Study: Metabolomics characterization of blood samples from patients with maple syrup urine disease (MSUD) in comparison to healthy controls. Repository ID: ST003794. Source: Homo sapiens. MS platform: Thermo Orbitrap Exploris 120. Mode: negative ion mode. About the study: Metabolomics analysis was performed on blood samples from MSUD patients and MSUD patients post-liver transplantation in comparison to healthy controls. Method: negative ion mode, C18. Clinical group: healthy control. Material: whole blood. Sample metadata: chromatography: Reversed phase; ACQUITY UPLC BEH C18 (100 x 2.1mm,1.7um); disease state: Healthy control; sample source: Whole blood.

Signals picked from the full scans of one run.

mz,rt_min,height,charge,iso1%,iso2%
202.8570,1.93,3.2e5,-,-,-
310.1516,1.93,2.5e5,-,-,-
382.0829,1.93,2.1e5,-,-,-
381.0854,1.93,2.1e5,-,-,-
305.0488,1.93,1.5e5,-,-,-
273.1108,1.93,1.3e5,-,-,-
188.9668,1.93,1.3e5,-,-,-
162.9138,1.93,1.3e5,-,-,-
217.8539,1.93,1.2e5,-,-,-
493.2446,1.93,1.1e5,-,-,-
420.8741,1.93,1.0e5,-,-,-
243.9581,1.93,6.9e4,-,-,-
145.0293,1.93,6.4e4,-,-,-
297.0472,1.93,5.3e4,-,-,-
146.9624,1.93,5.1e4,-,-,-
349.2020,1.93,5.0e4,-,-,-
187.9704,1.93,4.6e4,-,-,-
142.9249,1.94,6.6e5,-,-,-
243.1966,1.94,4.2e5,1,19,-
132.9426,1.94,3.2e5,-,-,-
217.9617,1.94,2.7e5,-,-,-
655.1456,1.94,8.1e4,-,-,-
199.8511,1.94,7.2e4,-,-,-
199.8646,1.94,6.6e4,-,-,-
249.0779,1.94,5.8e5,2,18,-
218.9581,1.94,5.3e5,-,-,-
519.1493,1.94,3.7e5,1,27,-
99.9258,1.94,2.2e5,-,-,-
540.9448,1.94,1.6e5,-,-,-
193.0870,1.94,9.8e4,-,-,-
303.1006,1.94,8.6e4,-,-,-
259.8644,1.94,7.8e4,-,-,-
371.2439,1.94,5.8e4,-,-,-
614.1063,1.94,5.1e4,-,-,-
243.9167,1.94,5.0e4,-,-,-
368.0675,1.94,4.6e4,-,-,-
447.1344,1.95,6.6e5,1,21,-
228.8750,1.95,3.0e5,-,-,-
169.1234,1.95,2.3e5,-,-,-
229.9425,1.95,9.5e4,-,-,-
222.8408,1.95,8.9e4,-,-,-
244.9545,1.95,8.3e4,-,-,-
449.1501,1.95,8.2e4,-,-,-
496.9378,1.95,7.5e4,-,-,-
745.2250,1.95,6.7e4,-,-,-
387.0344,1.95,6.6e4,-,-,-
283.1101,1.95,6.5e4,-,-,-
440.0032,1.95,5.4e4,-,-,-
301.1657,1.95,5.1e4,-,-,-
295.1551,1.95,5.0e4,-,-,-
277.1809,1.95,1.7e5,-,-,-
535.1232,1.95,1.1e5,-,-,-
82.0285,1.95,6.6e4,-,-,-
454.0138,1.95,4.8e4,-,-,-
223.0284,1.96,5.0e5,-,-,-
445.1869,1.96,2.6e5,1,26,-
224.0280,1.96,7.5e4,-,-,-
539.9487,1.96,7.3e4,-,-,-
96.0203,1.96,6.9e4,-,-,-
431.1713,1.96,5.9e4,-,-,-
227.0741,1.96,5.4e4,-,-,-
232.9738,1.96,5.3e4,-,-,-
348.9437,1.96,5.1e4,-,-,-
203.8574,1.96,4.8e4,-,-,-
297.2072,1.96,4.5e4,-,-,-
240.0592,1.96,1.6e5,-,-,-
286.8340,1.96,9.5e4,-,-,-
318.9543,1.96,8.5e4,-,-,-
184.0017,1.96,5.7e4,-,-,-
231.8696,1.96,6.9e5,-,-,-
98.9392,1.96,6.3e5,-,-,-
284.8777,1.96,1.9e5,1,30,-
462.9634,1.96,1.4e5,-,-,-
135.8948,1.96,1.0e5,-,-,-
177.0555,1.96,9.3e4,-,-,-
355.2298,1.96,9.2e4,-,-,-
325.2021,1.96,7.7e4,-,-,-
418.9735,1.96,6.3e4,-,-,-
144.9406,1.96,6.2e4,-,-,-
132.9002,1.96,5.0e4,-,-,-
128.0354,1.96,4.4e4,-,-,-
255.0878,1.97,5.1e5,2,27,-
223.1340,1.97,2.0e5,-,-,-
461.1820,1.97,8.5e4,-,-,-
130.9471,1.97,6.8e4,-,-,-
513.9529,1.97,6.0e4,-,-,-
176.9553,1.97,4.7e4,-,-,-
131.0136,1.97,4.6e4,-,-,-
441.9976,1.97,4.2e5,-,-,-
299.2229,1.97,1.3e5,-,-,-
569.2363,1.97,6.9e4,-,-,-
219.9582,1.97,6.3e4,-,-,-
327.1352,1.97,5.3e4,-,-,-
256.0857,1.97,5.0e4,-,-,-
198.8644,1.98,5.4e5,-,-,-
508.9590,1.98,3.7e5,1,29,-
136.8917,1.98,2.7e5,-,-,-
511.1831,1.98,2.4e5,1,36,-
215.1652,1.98,2.2e5,-,-,-
258.8643,1.98,1.5e5,-,-,-
